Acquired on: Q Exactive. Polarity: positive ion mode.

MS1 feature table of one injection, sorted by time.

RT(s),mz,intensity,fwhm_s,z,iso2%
525,402.132,3.7e5,16,1,-
525,98.984,2.3e5,10,-,-
525,292.102,1.8e5,22,-,-
525,366.131,1.4e5,10,-,-
525,515.213,1.2e5,13,-,-
525,316.162,1.1e5,10,-,-
525,401.136,9.8e4,15,-,-
525,202.180,7.6e4,25,-,-
525,459.127,5.7e4,6,-,-
525,165.145,5.4e4,10,-,-
525,205.071,5.4e4,16,-,-
527,310.113,4.8e5,18,-,-
527,225.048,3.1e5,19,-,-
527,71.073,1.9e5,15,-,-
527,284.106,1.7e5,12,-,-
527,355.068,8.4e4,19,-,-
527,258.547,7.9e4,9,-,-
527,176.080,6.9e4,13,-,-
527,241.154,5.5e4,13,-,-
528,336.087,4.1e5,16,1,-
528,294.108,2.8e5,13,-,-
528,176.092,2.2e5,38,-,-
528,460.110,1.4e5,35,-,-
528,295.113,9.6e4,50,-,-
528,93.059,7.6e4,13,-,-
528,122.071,6.8e4,28,-,-
528,120.044,6.6e4,7,-,-
528,171.138,6.4e4,22,-,-
528,721.505,6.4e4,19,-,-
528,110.289,4.5e4,13,-,-
530,499.216,2.7e5,15,1,-
530,175.072,2.0e5,15,-,-
530,362.083,9.7e4,19,-,-
530,150.128,9.0e4,27,-,-
530,463.145,7.9e4,10,-,-
530,313.143,6.6e4,25,-,-
530,312.120,6.3e4,13,-,-
530,159.076,5.6e4,15,-,-
531,122.096,3.5e5,234,-,-
531,257.997,2.0e5,19,-,-
531,441.120,6.5e4,12,-,-
533,154.057,3.3e5,12,-,-
533,405.209,3.0e5,15,-,-
533,281.097,2.1e5,15,-,-
533,296.097,2.1e5,12,-,-
533,285.104,1.7e5,13,-,-
533,119.045,1.6e5,13,-,-
533,688.113,1.3e5,15,-,-
533,217.129,7.8e4,13,-,-
533,176.139,7.7e4,18,-,-
533,328.104,7.0e4,7,-,-
533,223.092,6.4e4,12,-,-
533,319.063,6.3e4,18,-,-
533,488.234,5.8e4,18,-,-
533,537.166,4.4e4,13,-,-
534,84.044,4.3e5,4,-,-
534,291.082,1.2e5,12,-,-
534,309.129,1.1e5,12,-,-
534,255.008,1.1e5,21,-,-
534,402.093,7.5e4,10,-,-
534,159.051,6.8e4,13,-,-
534,227.102,5.6e4,6,-,-
536,237.108,2.3e5,24,-,-
536,177.051,2.0e5,9,-,-
536,148.043,1.8e5,12,-,-
536,473.264,7.0e4,15,-,-
536,248.077,6.0e4,6,-,-
536,274.273,5.7e4,9,-,-
536,408.093,5.5e4,6,-,-
536,204.033,5.5e4,6,-,-
539,147.028,2.4e5,7,-,-
539,164.067,1.4e5,22,-,-
539,432.055,1.1e5,24,-,-
539,185.092,7.6e4,12,-,-
539,329.145,6.5e4,9,-,-
539,153.066,5.2e4,12,-,-
540,158.154,2.0e5,92,-,-
540,154.100,1.6e5,13,-,-
540,226.122,7.2e4,18,-,-
540,152.047,7.0e4,18,-,-
540,144.048,6.9e4,9,-,-
540,309.227,6.4e4,15,-,-
540,393.290,5.7e4,21,-,-
540,96.044,4.4e4,12,-,-
542,146.165,2.0e5,28,-,-
542,123.040,2.0e5,28,-,-
542,225.054,1.0e5,7,-,-
542,377.202,9.9e4,7,-,-
542,72.081,7.4e4,9,-,-
542,272.171,7.4e4,9,-,-
542,182.033,5.7e4,21,-,-
543,191.040,3.4e5,10,-,-
545,323.094,3.4e5,23,-,-
545,315.114,3.1e5,10,-,-
545,358.164,2.3e5,13,-,-
545,277.102,2.1e5,7,-,-
545,409.089,1.9e5,41,-,-
545,172.073,9.6e4,9,-,-
545,230.113,9.3e4,7,-,-
545,75.055,6.1e4,25,-,-
